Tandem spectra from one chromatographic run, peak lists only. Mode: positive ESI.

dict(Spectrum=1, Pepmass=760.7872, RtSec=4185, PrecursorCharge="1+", ions=[(184.039,100),(184.972,14),(505.237,8),(506.340,3),(701.818,7),(703.902,6),(726.050,8),(727.002,5),(729.930,6),(743.819,58),(744.839,37)])

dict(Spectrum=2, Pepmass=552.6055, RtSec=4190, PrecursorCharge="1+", ions=[(296.411,59),(534.742,100),(535.728,26)])

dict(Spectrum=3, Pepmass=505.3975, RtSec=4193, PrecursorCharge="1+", ions=[(123.098,8),(137.148,10),(151.154,8),(281.305,8),(283.162,6),(337.407,8),(379.416,8),(407.470,7),(417.317,10),(421.511,8),(445.400,9),(447.470,10),(487.494,100),(488.339,14)])

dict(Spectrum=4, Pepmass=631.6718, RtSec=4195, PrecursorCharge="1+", ions=[(365.386,9),(379.384,12),(393.440,11),(407.470,9),(449.528,9),(463.512,10),(477.531,12),(491.573,9),(505.562,10),(533.655,8),(547.604,11),(561.608,11),(613.675,100),(614.726,9)])

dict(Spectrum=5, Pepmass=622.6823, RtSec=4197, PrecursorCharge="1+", ions=[(267.246,9),(282.311,17),(298.314,11),(300.329,74),(310.343,4),(323.342,13),(328.363,7),(338.379,25),(354.396,16),(356.384,100),(426.458,7),(552.746,5),(604.715,29),(605.663,9)])

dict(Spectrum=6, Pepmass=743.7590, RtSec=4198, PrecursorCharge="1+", ions=[(323.329,6),(337.372,6),(351.396,7),(365.356,7),(379.412,6),(407.478,7),(519.634,7),(685.896,6),(687.811,7),(697.869,7),(707.876,9),(725.057,9),(725.893,100),(726.867,7)])

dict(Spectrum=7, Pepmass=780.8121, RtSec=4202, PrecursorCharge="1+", ions=[(184.132,11),(389.415,12),(392.373,18),(420.391,9),(639.743,19),(673.882,11),(715.915,14),(720.993,10),(721.731,34),(722.806,9),(724.856,12),(745.822,40),(762.760,100),(763.739,48)])

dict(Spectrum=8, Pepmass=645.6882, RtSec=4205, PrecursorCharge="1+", ions=[(165.150,9),(309.350,8),(351.393,10),(379.404,14),(393.454,14),(477.575,16),(491.601,16),(505.590,20),(533.630,16),(547.680,17),(561.712,18),(575.807,16),(589.721,19),(627.779,100)])

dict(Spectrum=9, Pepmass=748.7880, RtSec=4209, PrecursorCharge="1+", ions=[(184.073,100),(185.076,3),(674.750,4)])

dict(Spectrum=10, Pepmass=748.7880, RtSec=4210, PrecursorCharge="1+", ions=[(184.063,7),(364.258,6),(674.876,7),(695.862,11),(713.214,6),(713.875,100),(730.032,4),(730.878,22),(731.870,29)])

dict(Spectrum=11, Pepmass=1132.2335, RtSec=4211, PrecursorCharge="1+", ions=[(268.299,5),(296.330,24),(324.362,6),(352.391,3),(534.595,5),(552.606,100),(562.628,6),(580.638,99)])

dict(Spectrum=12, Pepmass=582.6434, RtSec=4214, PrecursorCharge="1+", ions=[(563.891,51),(564.822,3),(582.635,100)])

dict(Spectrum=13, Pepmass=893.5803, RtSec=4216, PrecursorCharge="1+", ions=[(339.952,13),(501.590,73),(519.558,100),(580.717,4),(636.673,3),(833.877,4),(837.798,4),(875.027,11),(875.969,23),(876.718,9)])

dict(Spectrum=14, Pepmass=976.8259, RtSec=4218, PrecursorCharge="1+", ions=[(339.339,5),(575.579,6),(603.632,30),(627.648,10),(629.688,24),(631.663,5),(651.650,8),(653.671,12),(675.665,10),(677.645,31),(703.652,8),(941.892,7),(959.336,9),(959.946,100)])

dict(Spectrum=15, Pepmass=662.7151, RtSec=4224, ions=[(284.327,35),(312.367,3),(326.388,5),(340.394,100),(356.405,15),(644.790,14),(645.795,18)])

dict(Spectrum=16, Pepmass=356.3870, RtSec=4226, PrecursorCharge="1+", ions=[(338.404,100),(339.282,8)])

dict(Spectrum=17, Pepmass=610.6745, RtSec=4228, ions=[(352.653,11),(591.982,100),(593.111,4)])

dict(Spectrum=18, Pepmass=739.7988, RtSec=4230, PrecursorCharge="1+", ions=[(132.138,30),(608.669,100),(609.673,86)])

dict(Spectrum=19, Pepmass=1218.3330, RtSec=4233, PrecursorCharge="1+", ions=[(608.669,40),(609.673,100),(610.676,77),(611.679,17)])

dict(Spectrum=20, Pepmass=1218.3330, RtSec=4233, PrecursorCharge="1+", ions=[(608.942,48),(609.836,100),(610.724,44)])

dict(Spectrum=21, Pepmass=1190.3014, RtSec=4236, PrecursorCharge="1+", ions=[(580.638,54),(581.641,96),(582.645,44),(608.669,48),(609.673,100),(610.676,54)])

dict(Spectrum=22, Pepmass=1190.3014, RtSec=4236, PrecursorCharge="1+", ions=[(580.792,50),(581.763,95),(582.737,46),(608.811,49),(609.786,100),(610.751,55)])

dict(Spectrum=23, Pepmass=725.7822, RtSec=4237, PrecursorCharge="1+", ions=[(118.122,9),(296.330,11),(352.393,11),(590.659,8),(594.654,6),(608.668,100),(609.674,7)])

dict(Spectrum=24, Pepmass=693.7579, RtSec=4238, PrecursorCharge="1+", ions=[(325.251,34),(326.287,7),(356.441,7),(675.060,4),(675.991,21),(676.825,100),(693.757,42)])

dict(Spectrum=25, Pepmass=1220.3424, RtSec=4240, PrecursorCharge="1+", ions=[(296.330,9),(297.334,13),(298.337,5),(352.393,7),(353.396,13),(354.399,8),(591.661,6),(592.664,8),(593.668,5),(608.669,15),(609.672,67),(610.676,100),(611.679,67),(612.682,17)])

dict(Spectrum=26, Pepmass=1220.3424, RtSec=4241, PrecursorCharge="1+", ions=[(608.877,15),(609.859,65),(610.784,100),(611.729,66),(612.729,18)])

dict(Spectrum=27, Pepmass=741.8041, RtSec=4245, ions=[(132.138,16),(133.141,5),(608.670,4),(609.672,33),(610.675,100)])

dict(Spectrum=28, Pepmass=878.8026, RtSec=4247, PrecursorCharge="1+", ions=[(550.554,4),(551.562,4),(576.627,4),(577.645,33),(578.629,100),(579.577,99),(580.344,5),(603.639,10),(604.610,36),(605.590,45),(606.591,7),(607.610,8),(860.973,4),(861.878,30)])

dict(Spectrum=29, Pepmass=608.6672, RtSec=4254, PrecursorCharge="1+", ions=[(296.411,19),(352.507,26),(590.839,100),(591.803,29)])

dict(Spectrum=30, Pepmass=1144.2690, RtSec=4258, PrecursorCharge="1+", ions=[(536.613,23),(608.803,16),(640.417,14),(888.034,13),(891.776,62),(892.725,49),(1053.016,16),(1070.091,22),(1084.183,24),(1086.274,14),(1088.023,12),(1097.874,12),(1126.251,100),(1127.263,39)])

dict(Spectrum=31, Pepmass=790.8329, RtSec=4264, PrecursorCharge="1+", ions=[(123.116,4),(184.073,100),(185.076,16),(186.077,5),(716.793,3)])

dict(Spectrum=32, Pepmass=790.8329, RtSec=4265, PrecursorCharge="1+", ions=[(184.055,4),(605.627,35),(649.672,3),(716.908,4),(737.970,13),(755.050,4),(755.911,100),(772.008,4),(772.963,21),(773.899,30)])

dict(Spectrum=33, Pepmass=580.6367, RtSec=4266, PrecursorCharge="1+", ions=[(296.355,16),(562.766,100),(563.734,39)])

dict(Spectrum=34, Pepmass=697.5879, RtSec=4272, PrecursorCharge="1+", ions=[(367.365,13),(369.392,16),(409.368,21),(421.455,15),(435.386,18),(463.449,16),(475.441,15),(489.466,31),(503.476,18),(543.555,14),(571.589,14),(580.740,100),(583.594,12),(679.732,20)])

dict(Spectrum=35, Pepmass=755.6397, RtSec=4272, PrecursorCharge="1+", ions=[(488.534,8),(489.686,6),(608.804,11),(609.782,68),(610.791,100),(623.848,3),(624.814,4),(697.736,5),(711.947,3),(736.877,7),(737.885,42),(738.814,5)])

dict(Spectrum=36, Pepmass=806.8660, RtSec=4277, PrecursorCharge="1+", ions=[(124.999,3),(184.073,100),(185.076,8),(217.121,5),(246.183,5),(437.143,12),(438.148,8),(640.674,16),(788.846,7)])

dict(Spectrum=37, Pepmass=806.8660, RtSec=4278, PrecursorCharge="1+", ions=[(184.041,12),(437.180,12),(438.283,9),(538.719,6),(640.883,26),(731.031,8),(734.799,10),(747.234,13),(748.794,8),(753.921,11),(771.074,11),(772.040,23),(788.962,100),(789.918,94)])

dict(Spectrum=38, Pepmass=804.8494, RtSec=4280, ions=[(184.037,38),(420.394,7),(436.295,7),(437.212,11),(505.714,11),(536.733,7),(576.834,10),(691.968,8),(744.885,9),(746.787,10),(769.022,11),(770.002,25),(786.869,100),(787.914,55)])

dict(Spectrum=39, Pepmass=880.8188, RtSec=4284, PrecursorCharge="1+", ions=[(551.670,4),(552.637,9),(553.606,8),(577.664,23),(578.682,77),(579.654,100),(580.642,73),(581.612,75),(582.245,3),(605.686,17),(606.666,56),(607.650,69),(863.032,9),(863.916,21)])

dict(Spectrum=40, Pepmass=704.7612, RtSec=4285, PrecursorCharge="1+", ions=[(184.058,10),(284.301,44),(326.401,8),(340.408,51),(380.422,15),(563.740,5),(579.405,9),(644.670,6),(668.823,6),(669.820,10),(673.834,7),(685.973,13),(686.850,58),(687.832,100)])

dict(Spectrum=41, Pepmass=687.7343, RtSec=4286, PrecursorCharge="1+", ions=[(351.371,10),(390.439,18),(393.405,12),(421.448,13),(477.488,11),(561.724,11),(575.646,10),(589.686,12),(603.719,9),(617.794,10),(631.840,11),(660.819,22),(669.768,100),(670.691,9)])

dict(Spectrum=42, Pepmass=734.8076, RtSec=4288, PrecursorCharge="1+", ions=[(184.051,12),(356.436,5),(367.292,3),(370.434,3),(646.943,4),(715.902,51),(717.013,51),(717.876,100)])

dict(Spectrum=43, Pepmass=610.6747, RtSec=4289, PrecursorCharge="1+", ions=[(591.928,100),(592.939,5)])

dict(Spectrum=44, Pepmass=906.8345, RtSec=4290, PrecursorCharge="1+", ions=[(577.628,14),(578.618,27),(579.604,26),(603.677,13),(604.670,48),(605.651,76),(606.636,98),(607.628,100),(632.687,15),(633.641,24),(635.628,6),(661.682,8),(889.111,8),(889.929,35)])

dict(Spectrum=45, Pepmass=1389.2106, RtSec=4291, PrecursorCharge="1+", ions=[(736.972,41),(762.780,65),(764.758,82),(765.766,81),(766.967,63),(767.788,56),(779.853,46),(780.639,53),(781.832,80),(783.859,57),(784.918,46),(785.838,66),(1355.421,37),(1372.601,100)])

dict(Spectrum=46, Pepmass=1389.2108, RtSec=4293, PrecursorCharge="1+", ions=[(739.716,24),(753.949,32),(762.651,100),(764.800,99),(765.917,45),(766.807,88),(782.793,41),(783.687,24),(784.684,32),(790.839,29),(806.517,39),(1291.564,24),(1332.238,23),(1371.766,81)])

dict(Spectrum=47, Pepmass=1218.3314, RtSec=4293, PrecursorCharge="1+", ions=[(608.668,49),(609.672,100),(610.675,52)])

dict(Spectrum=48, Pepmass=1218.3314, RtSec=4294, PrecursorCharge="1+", ions=[(608.865,51),(609.812,100),(610.768,51)])

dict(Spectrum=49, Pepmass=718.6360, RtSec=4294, ions=[(351.277,3),(369.387,49),(370.400,100),(371.394,59),(577.580,19),(699.867,8),(700.890,17),(701.762,27)])

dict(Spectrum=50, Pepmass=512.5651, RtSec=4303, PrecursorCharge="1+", ions=[(256.263,3),(339.381,4),(356.388,21),(357.391,95),(358.394,100)])

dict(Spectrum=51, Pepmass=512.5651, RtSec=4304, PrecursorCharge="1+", ions=[(358.443,100)])

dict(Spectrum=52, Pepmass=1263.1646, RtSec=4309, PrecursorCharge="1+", ions=[(636.701,18),(638.651,37),(650.978,9),(652.688,100),(653.739,22),(654.687,10),(656.628,10),(658.843,9),(680.684,41),(903.022,11),(1004.970,8),(1218.633,12),(1245.301,35),(1246.184,9)])

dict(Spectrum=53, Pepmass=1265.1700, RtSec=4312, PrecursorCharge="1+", ions=[(605.655,10),(638.636,100),(639.698,20),(640.635,10),(652.594,40),(653.712,44),(654.679,15),(680.682,18),(681.946,16),(682.776,17),(1203.650,11),(1205.270,19),(1247.264,79),(1248.416,18)])

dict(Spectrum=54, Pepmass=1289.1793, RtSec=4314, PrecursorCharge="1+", ions=[(638.723,50),(639.633,25),(652.729,65),(653.702,39),(654.591,29),(667.563,25),(680.760,100),(681.769,47),(708.727,39),(908.820,30),(1259.385,26),(1271.582,36),(1272.312,51),(1273.387,31)])

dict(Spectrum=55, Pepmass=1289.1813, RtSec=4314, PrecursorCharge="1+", ions=[(638.732,30),(652.683,63),(653.634,21),(654.901,24),(666.576,12),(678.640,19),(680.639,100),(681.820,28),(682.894,12),(683.728,17),(1089.762,12),(1118.682,12),(1270.976,37),(1271.667,17)])

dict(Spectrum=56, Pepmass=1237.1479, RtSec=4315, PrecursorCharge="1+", ions=[(608.548,8),(610.692,42),(625.745,11),(626.669,9),(652.740,28),(653.823,9),(654.677,11),(676.702,7),(983.659,6),(1051.505,9),(1075.084,12),(1177.281,24),(1219.372,100),(1220.316,17)])

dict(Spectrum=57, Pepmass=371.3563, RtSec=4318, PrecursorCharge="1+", ions=[(162.149,51),(176.085,50),(190.113,45),(216.225,52),(217.167,44),(230.173,47),(234.225,51),(244.236,100),(245.197,97),(258.210,56),(259.230,65),(260.210,70),(261.258,63),(289.256,72)])

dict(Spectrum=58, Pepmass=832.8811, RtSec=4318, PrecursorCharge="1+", ions=[(95.085,5),(109.102,4),(123.116,3),(125.000,4),(184.073,100),(185.077,5),(243.174,3),(267.268,6),(758.841,5),(814.874,8)])

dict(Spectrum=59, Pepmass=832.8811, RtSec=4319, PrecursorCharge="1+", ions=[(355.091,4),(758.927,7),(779.945,9),(796.904,4),(797.948,100),(814.860,33),(815.959,27)])

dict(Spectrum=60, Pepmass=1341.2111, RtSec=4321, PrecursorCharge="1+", ions=[(706.723,37),(708.699,22),(711.057,23),(712.724,14),(714.826,24),(734.665,100),(736.705,39),(737.722,57),(738.802,42),(764.837,31),(765.820,58),(766.788,56),(1323.393,41),(1324.529,24)])

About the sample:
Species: Homo sapiens
Acquired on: LTQ Orbitrap Velos
Treatment: mock infection (control)
Time: 24 h
Method: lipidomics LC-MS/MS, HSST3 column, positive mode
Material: primary lung fibroblasts
Project: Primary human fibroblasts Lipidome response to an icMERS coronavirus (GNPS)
